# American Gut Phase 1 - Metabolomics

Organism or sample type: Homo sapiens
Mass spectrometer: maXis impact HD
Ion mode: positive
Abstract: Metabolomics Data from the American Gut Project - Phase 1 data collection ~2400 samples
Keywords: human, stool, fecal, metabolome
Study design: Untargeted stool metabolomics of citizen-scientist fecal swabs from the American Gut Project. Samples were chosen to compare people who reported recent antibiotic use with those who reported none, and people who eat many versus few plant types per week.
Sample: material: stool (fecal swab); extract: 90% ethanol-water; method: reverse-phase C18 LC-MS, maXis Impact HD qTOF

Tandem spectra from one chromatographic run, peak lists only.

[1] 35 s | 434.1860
#Peak m/z;rel_int
434.1917;1.00
432.1579;0.04
417.1435;0.04
416.1791;0.06
393.1817;0.06
389.1574;0.05
368.2340;0.04
363.1097;0.04
318.9381;0.04
317.2006;0.06
311.8232;0.04
302.9491;0.06
291.1798;0.04
289.1668;0.03
287.1392;0.05
255.2740;0.05
252.0919;0.06
241.1658;0.05
237.1870;0.06
232.9272;0.04
201.0712;0.11
198.1529;0.06
195.1303;0.04
193.0519;0.04
170.9036;0.05
169.0957;0.25
160.9071;0.03
146.0255;0.06

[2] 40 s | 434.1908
#Peak m/z;rel_int
417.1514;0.71
412.1489;0.54
409.8000;0.49
408.8103;0.73
398.8597;0.61
392.1798;1.00
386.0791;0.51
385.2321;0.61
352.8710;0.56
350.1614;0.59
349.1542;0.63
340.8235;0.59
306.1368;0.66
305.1199;0.59
291.1725;0.51
270.0710;0.49
257.0273;0.49
240.1833;0.80
235.0541;0.56
201.0692;0.78
179.9970;0.78
172.1431;0.56
170.1238;0.49
169.0957;0.80
146.0256;0.56
145.0379;0.46
127.0820;0.51
98.0933;0.73

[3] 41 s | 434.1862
#Peak m/z;rel_int
434.1872;1.00
416.1797;0.16
394.1752;0.03
389.1710;0.04
367.8606;0.04
360.9511;0.05
359.1247;0.05
348.1624;0.06
347.1421;0.04
336.1347;0.07
323.1521;0.05
318.3400;0.05
306.1161;0.03
281.1488;0.04
274.1615;0.04
273.9532;0.05
272.1465;0.06
257.1945;0.04
232.0976;0.05
230.1338;0.03
201.0841;0.08
183.1183;0.03
169.0982;0.19
164.9864;0.04
154.1311;0.03
146.0200;0.05
131.9880;0.03
127.0896;0.11

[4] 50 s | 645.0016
#Peak m/z;rel_int
619.2001;0.40
604.0414;0.42
602.2192;0.33
602.0140;1.00
599.0114;0.33
598.8091;0.40
596.0434;0.54
563.0374;0.37
554.2644;0.40
540.0203;0.75
430.8641;0.42
424.1682;0.42
404.7362;0.54
213.9140;0.48

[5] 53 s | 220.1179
#Peak m/z;rel_int
220.1156;1.00
202.1088;0.16
197.9260;0.07
196.9881;0.06
192.9312;0.07
188.9186;0.10
184.0879;0.07
178.1171;0.09
166.0871;0.06
142.0856;0.17
135.1168;0.11
124.0778;0.09
116.0329;0.09
103.0728;0.08
98.0198;0.07
90.0528;0.22

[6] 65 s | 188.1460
#Peak m/z;rel_int
188.1457;0.27
182.9509;0.09
181.9476;0.22
172.0907;0.03
170.1123;0.04
169.1318;0.07
163.9406;0.21
159.9677;0.06
146.9630;0.04
146.1325;0.21
145.1317;1.00
137.9498;0.03
135.9443;0.05
131.1154;0.06
129.9508;0.05
129.1093;0.16
128.1047;0.33
119.9744;0.10
114.9722;0.04
114.0924;0.06
87.0952;0.07
86.0973;0.25
86.0217;0.07

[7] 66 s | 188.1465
#Peak m/z;rel_int
188.1461;0.33
181.9485;0.14
179.0602;0.04
172.0956;0.06
170.1540;0.03
169.1138;0.06
165.9810;0.06
164.9696;0.03
163.9367;0.06
153.9569;0.04
146.9646;0.03
146.9340;0.03
146.1371;0.03
145.1313;1.00
142.9631;0.04
136.9517;0.04
135.9450;0.03
132.1154;0.03
129.1078;0.03
128.9468;0.04
128.1059;0.56
119.9747;0.08
117.9782;0.03
105.9361;0.05
97.0659;0.06
87.0993;0.05
86.0948;0.39

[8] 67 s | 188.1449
#Peak m/z;rel_int
181.9438;0.04
179.1189;0.02
169.1317;0.12
163.9401;0.02
151.0109;0.02
146.9587;0.07
146.1310;0.10
145.1332;1.00
145.1113;0.05
145.0817;0.02
132.1180;0.04
129.1063;0.07
128.9549;0.06
128.1055;0.69
128.0818;0.03
124.9433;0.02
115.9657;0.03
113.9620;0.04
104.1272;0.03
97.9642;0.03
87.0969;0.06
86.0946;0.39

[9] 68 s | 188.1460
#Peak m/z;rel_int
188.1471;0.17
169.1323;0.04
163.9379;0.02
159.9644;0.03
146.1336;0.08
145.1317;1.00
129.1053;0.05
128.1059;0.49
127.1224;0.02
87.0953;0.02
86.0953;0.46

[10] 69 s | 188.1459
#Peak m/z;rel_int
188.1461;0.13
181.9522;0.04
169.1314;0.04
163.9376;0.03
146.1343;0.05
145.1322;1.00
140.0243;0.02
129.1068;0.07
128.1057;0.63
128.0602;0.02
87.0973;0.03
86.0952;0.35

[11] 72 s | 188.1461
#Peak m/z;rel_int
188.1457;0.22
181.9473;0.03
169.1333;0.10
163.9408;0.04
146.1344;0.09
145.1323;1.00
129.1092;0.10
128.1056;0.74
127.1204;0.02
86.0955;0.54

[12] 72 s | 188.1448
#Peak m/z;rel_int
188.1449;0.24
170.1348;0.02
169.1342;0.03
163.9405;0.03
146.1342;0.10
145.1323;1.00
129.1074;0.06
128.1059;0.65
103.1218;0.02
87.0999;0.03
86.0953;0.41

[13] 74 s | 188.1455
#Peak m/z;rel_int
188.1457;0.24
169.1354;0.04
146.1353;0.10
145.1319;1.00
129.1093;0.04
128.1064;0.60
127.1209;0.02
87.0980;0.02
86.0947;0.24

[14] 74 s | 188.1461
#Peak m/z;rel_int
188.1458;0.22
169.1346;0.06
146.1357;0.08
145.1320;1.00
129.1101;0.04
128.1056;0.61
86.0957;0.30

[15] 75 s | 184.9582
#Peak m/z;rel_int
181.9548;0.14
179.9795;0.06
166.0885;0.09
161.9404;0.07
155.9709;0.13
145.1322;0.63
144.9665;0.09
143.9641;0.05
131.9635;0.10
128.9466;0.05
128.1052;1.00
126.9650;0.06
117.9837;0.19
116.9711;0.13
86.0969;0.44

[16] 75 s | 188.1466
#Peak m/z;rel_int
188.1446;0.21
169.1306;0.09
146.1365;0.13
145.1319;1.00
129.1092;0.08
128.1052;0.71
87.0986;0.03
86.0949;0.47

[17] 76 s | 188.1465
#Peak m/z;rel_int
188.1457;0.27
169.1311;0.05
146.1375;0.06
145.1323;1.00
129.1076;0.06
128.1055;0.76
86.0947;0.29

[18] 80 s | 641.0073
#Peak m/z;rel_int
640.9980;0.57
622.0458;0.47
602.0469;0.81
577.9565;0.34
541.9907;0.47
539.0104;0.43
527.1108;0.49
506.8509;0.51
504.7332;0.47
501.9873;1.00
499.9976;0.43
474.7536;0.89
470.6825;0.47
470.1947;0.43
448.7290;0.74
444.9500;0.64
372.3893;0.55
369.1298;0.34
300.2948;0.55
90.9784;0.38

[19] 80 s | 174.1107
#Peak m/z;rel_int
174.1108;0.12
156.9415;0.06
156.1002;0.06
151.9384;0.06
150.0025;0.07
149.9415;0.06
125.9624;0.07
101.0749;0.06
101.0554;0.08
100.0750;1.00

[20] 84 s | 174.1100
#Peak m/z;rel_int
174.1103;0.13
156.9702;0.02
156.0995;0.02
149.9387;0.03
133.9312;0.02
103.9572;0.02
101.0592;0.02
100.0744;1.00

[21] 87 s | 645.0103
#Peak m/z;rel_int
628.2446;0.62
608.7419;0.66
568.0259;0.76
557.2974;0.86
547.0037;1.00
534.7134;0.83
509.5663;0.97
445.6805;0.69
435.3464;0.90
420.0431;0.59

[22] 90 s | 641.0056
#Peak m/z;rel_int
641.0012;1.00
602.0237;0.51
601.7581;0.22
582.1078;0.27
578.2960;0.29
570.3439;0.44
562.0078;0.20
544.8508;0.26
523.8603;0.19
516.7737;0.18
514.8313;0.27
510.4124;0.20
477.1938;0.24
465.5416;0.37
453.9353;0.20
416.8263;0.20
367.0284;0.21
359.1721;0.34
266.9291;0.29
241.2660;0.34
224.9368;0.26
204.9743;0.23

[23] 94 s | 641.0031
#Peak m/z;rel_int
602.0336;0.88
594.9043;0.52
593.0593;0.55
580.9639;0.38
579.7054;0.62
560.9904;0.40
556.9417;0.52
555.7920;0.50
543.9752;0.55
491.9364;0.48
476.9999;0.43
471.1952;0.45
470.2419;0.62
455.9835;0.55
396.2399;0.43
381.8554;0.71
352.8276;0.38
339.2257;1.00
274.9654;0.83
229.9049;0.55
184.9764;0.60
176.0706;0.48
125.9916;0.67

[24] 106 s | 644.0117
#Peak m/z;rel_int
644.0117;1.00
642.1638;0.05
642.0262;0.07
641.0115;0.12
640.9139;0.05
624.0456;0.04
602.0078;0.11
599.9493;0.05
591.1901;0.09
583.6566;0.05
577.7750;0.07
553.9507;0.05
545.2047;0.05
495.4512;0.06
474.8810;0.05
453.8419;0.05
433.7343;0.06
429.8500;0.04
390.1086;0.05
364.9590;0.08
354.9813;0.06
337.9931;0.04
321.2112;0.05
290.0858;0.06
284.8478;0.05
264.9367;0.05
247.9633;0.05
244.8204;0.06

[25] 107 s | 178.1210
#Peak m/z;rel_int
178.1230;1.00
169.0009;0.08
161.0040;0.06
158.9702;0.07
150.0216;0.07
130.9971;0.08
119.0468;0.16

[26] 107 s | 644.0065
#Peak m/z;rel_int
644.0155;1.00
641.5228;0.07
641.0043;0.17
631.3969;0.06
624.6479;0.06
622.0093;0.05
602.0302;0.18
601.1359;0.11
596.2095;0.05
587.2975;0.04
562.0125;0.04
557.3257;0.05
554.8014;0.05
529.9835;0.05
522.8056;0.07
520.7330;0.05
488.1608;0.06
487.8574;0.07
455.9901;0.04
453.1571;0.06
426.8482;0.04
411.9776;0.05
391.9879;0.05
375.9363;0.05
357.1641;0.05
310.9388;0.05
169.0058;0.04

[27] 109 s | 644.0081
#Peak m/z;rel_int
644.0126;1.00
641.5087;0.07
641.0146;0.04
623.9951;0.06
622.9137;0.05
622.0322;0.04
602.0248;0.08
583.3332;0.04
582.7042;0.06
561.9990;0.06
545.8274;0.04
543.5696;0.07
542.6791;0.04
446.1400;0.06
444.7821;0.06
422.7814;0.04
421.7952;0.07
377.9738;0.04
297.0217;0.04
290.9910;0.04
290.9225;0.05
247.0570;0.04
184.0450;0.07

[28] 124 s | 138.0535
#Peak m/z;rel_int
138.0533;0.20
135.0477;0.08
126.9683;0.07
124.9756;0.06
120.0427;1.00
103.0321;0.06
92.0512;0.10

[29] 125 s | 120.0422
#Peak m/z;rel_int
120.0423;1.00
118.0835;0.04
103.0551;0.05
92.0487;0.17

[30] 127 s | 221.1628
#Peak m/z;rel_int
221.1640;1.00
218.8638;0.10
218.0178;0.07
210.9872;0.05
204.1404;0.07
203.7878;0.06
178.1226;0.07
161.0564;0.08
157.9727;0.07
136.0197;0.10
120.0800;0.09
119.0493;0.05
118.0421;0.07
93.0663;0.07
91.0499;0.06

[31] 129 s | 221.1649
#Peak m/z;rel_int
221.1622;1.00
205.1978;0.07
204.1416;0.14
199.9396;0.07
194.9949;0.12
178.9451;0.05
124.1208;0.05
116.0498;0.07
86.0943;0.08

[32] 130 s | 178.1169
#Peak m/z;rel_int
149.0118;0.50
148.9694;0.60
143.0699;0.63
137.9205;0.50
132.0065;0.52
125.9661;0.35
119.0434;1.00
113.9645;0.92
91.0530;0.56

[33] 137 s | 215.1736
#Peak m/z;rel_int
215.1749;1.00
213.0648;0.05
206.0022;0.07
202.9803;0.05
197.1569;0.10
192.9681;0.06
190.9812;0.10
187.0599;0.05
184.9312;0.07
182.0595;0.05
160.1455;0.07
159.1478;0.57
159.0668;0.07
158.0301;0.07
143.1218;0.05
142.1218;0.42
133.9283;0.05
131.9226;0.06
104.0682;0.05
86.0951;0.23
86.0594;0.06
86.0475;0.08

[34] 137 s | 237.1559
#Peak m/z;rel_int
237.1557;1.00
233.9179;0.05
226.0622;0.06
172.0259;0.06
168.9246;0.07

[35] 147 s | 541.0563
#Peak m/z;rel_int
273.0261;0.06
272.0358;0.16
271.0309;1.00
158.0105;0.02
157.0110;0.03
156.0099;0.48
108.0445;0.03

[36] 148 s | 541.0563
#Peak m/z;rel_int
273.0267;0.07
272.0341;0.10
271.0306;1.00
270.9925;0.03
157.0109;0.03
156.0100;0.41

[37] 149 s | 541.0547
#Peak m/z;rel_int
539.2712;0.05
537.5601;0.05
507.5035;0.08
502.4843;0.09
461.2937;0.07
459.2512;0.05
456.7070;0.05
448.5149;0.05
438.9472;0.05
400.8965;0.04
392.2477;0.07
378.9329;0.07
344.9935;0.09
344.9567;0.04
301.1209;0.05
297.0274;0.04
291.0276;0.07
285.1220;0.05
274.1810;0.05
273.0271;0.24
272.0254;0.10
271.0319;1.00
255.0584;0.05
235.1626;0.10
199.0461;0.06
170.9802;0.05
158.0153;0.05
156.0110;0.37

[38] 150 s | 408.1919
#Peak m/z;rel_int
408.1975;1.00
404.0728;0.07
389.2228;0.10
384.1967;0.12
383.9935;0.08
379.0152;0.17
372.1114;0.09
357.2286;0.08
355.2484;0.13
354.9332;0.07
349.1886;0.56
339.8154;0.11
325.2043;0.13
322.9064;0.10
315.0063;0.07
297.1003;0.10
297.0108;0.13
231.1451;0.11
231.0282;0.08
227.0604;0.10
221.1137;0.12
212.1297;0.13
171.1383;0.10
139.9461;0.12

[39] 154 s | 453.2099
#Peak m/z;rel_int
453.2126;1.00
451.2355;0.19
435.1811;0.07
433.1273;0.06
413.8492;0.05
412.0789;0.06
409.1799;0.05
405.2545;0.04
387.2322;0.06
364.9637;0.07
359.2477;0.06
354.8458;0.10
352.8372;0.05
332.0020;0.04
323.8811;0.06
319.8068;0.07
265.0527;0.07
251.1010;0.04
251.0502;0.05
248.0535;0.06
234.8685;0.07
160.9760;0.05
137.0209;0.08
134.8953;0.08

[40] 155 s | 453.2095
#Peak m/z;rel_int
453.2093;1.00
451.7067;0.04
451.2145;0.92
442.4679;0.05
436.9599;0.05
435.2224;0.03
432.9875;0.03
413.2622;0.03
393.2089;0.14
387.0672;0.04
385.9399;0.04
380.0475;0.06
360.9358;0.07
329.8484;0.03
324.9763;0.07
322.1109;0.05
311.1479;0.04
266.0994;0.03
261.0993;0.03
259.0058;0.04
222.9927;0.06
208.1044;0.04
194.1138;0.04
176.9766;0.04
162.9676;0.04

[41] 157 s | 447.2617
#Peak m/z;rel_int
431.2335;0.07
430.2479;0.09
430.2195;0.07
429.2287;1.00
393.2104;0.13
389.0558;0.07
364.9682;0.08
349.0790;0.07
339.2049;0.11
331.3369;0.08
327.2185;0.09
324.0627;0.09
298.9979;0.10
288.9216;0.07
283.1858;0.07
265.9117;0.09
259.7170;0.10
238.8783;0.08
235.1120;0.07
221.1379;0.10
191.0968;0.16
177.1139;0.08
175.0969;0.07
133.0841;0.53
131.0699;0.06
117.1424;0.07
103.0360;0.29
89.0549;0.18

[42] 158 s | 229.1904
#Peak m/z;rel_int
229.1880;1.00
215.9384;0.08
213.1164;0.05
211.1822;0.23
205.0126;0.07
204.9641;0.11
187.1835;0.15
186.9565;0.08
186.0970;0.09
181.9465;0.07
160.9636;0.11
159.1475;0.07
156.1342;0.05
146.1354;0.10
145.1331;0.47
128.1081;0.12
97.1007;0.07
86.0949;0.07
84.9584;0.09

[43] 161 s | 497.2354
#Peak m/z;rel_int
497.2352;1.00
495.2414;0.50
455.1506;0.07
454.8057;0.04
439.2462;0.06
437.1792;0.04
432.2197;0.05
431.0042;0.03
426.1436;0.03
420.1189;0.07
418.2100;0.05
414.9039;0.03
413.9459;0.05
410.8577;0.04
407.1875;0.05
385.9800;0.04
374.1195;0.04
364.8386;0.04
362.7329;0.06
332.9942;0.03
318.8457;0.08
311.0524;0.04
300.0006;0.05
282.8801;0.04
266.0169;0.03
251.1796;0.04
241.9262;0.06

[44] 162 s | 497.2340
#Peak m/z;rel_int
497.2355;0.17
495.2406;1.00
438.2449;0.03
437.2308;0.04

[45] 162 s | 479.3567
#Peak m/z;rel_int
477.3091;0.09
476.3085;0.14
462.2938;0.02
461.2881;0.04
460.2808;0.17
459.2779;0.24
252.1734;0.13
251.1715;1.00
178.1171;0.02
177.1099;0.07
133.0848;0.18
90.0619;0.02
89.0586;0.18

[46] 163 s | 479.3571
#Peak m/z;rel_int
477.3081;0.03
476.3079;0.03
460.2806;0.03
459.2788;0.10
253.1784;0.03
252.1740;0.11
251.1721;1.00
221.1318;0.02
133.0840;0.05
89.0590;0.06

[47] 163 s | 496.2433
#Peak m/z;rel_int
496.2439;1.00
494.1458;0.03
493.2223;0.03
482.3163;0.05
479.2026;0.03
460.7361;0.03
440.4965;0.03
439.2400;0.04
439.1609;0.03
438.2461;0.08
437.2342;0.51
436.0610;0.04
432.9669;0.03
403.7197;0.06
391.1802;0.03
386.0731;0.03
356.7126;0.03
336.0788;0.03
330.0373;0.04
310.9493;0.03
298.9996;0.03
294.9595;0.05
229.1880;0.03
173.0783;0.04
102.0598;0.07

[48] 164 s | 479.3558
#Peak m/z;rel_int
253.1783;0.03
252.1765;0.12
251.1723;1.00

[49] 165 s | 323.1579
#Peak m/z;rel_int
321.1984;0.03
307.1889;0.04
305.1388;0.03
299.0819;0.06
288.1139;0.03
287.8981;0.03
284.8575;0.03
267.9262;0.07
264.1298;0.03
249.0864;0.03
242.8949;0.04
200.9170;0.04
184.9888;0.03
183.0838;0.20
182.0798;1.00
166.0730;0.07
165.0719;0.12
164.0689;0.71
163.0612;0.04
138.0927;0.08
137.0632;0.09
136.0737;0.20
125.0743;0.03
124.0732;0.25
124.0481;0.03
96.0732;0.06
87.0466;0.03
84.0793;0.03

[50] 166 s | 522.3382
#Peak m/z;rel_int
522.3401;0.04
520.3312;0.78
505.3158;0.03
504.3099;0.22
503.3044;1.00
503.2380;0.02
327.1974;0.03
309.1877;0.02
265.1615;0.05
221.1378;0.08
178.1126;0.02
177.1104;0.20
175.0927;0.02
133.0847;0.39
90.0619;0.02
89.0584;0.27
87.0414;0.03

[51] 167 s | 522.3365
#Peak m/z;rel_int
520.3321;0.72
520.2714;0.03
505.3116;0.05
504.3066;0.21
503.3049;1.00
485.2944;0.03
459.2746;0.03
371.2292;0.02
353.2156;0.03
309.1886;0.02
283.1700;0.02
265.1654;0.06
221.1374;0.05
177.1101;0.21
134.0871;0.03
133.0847;0.36
89.0580;0.29
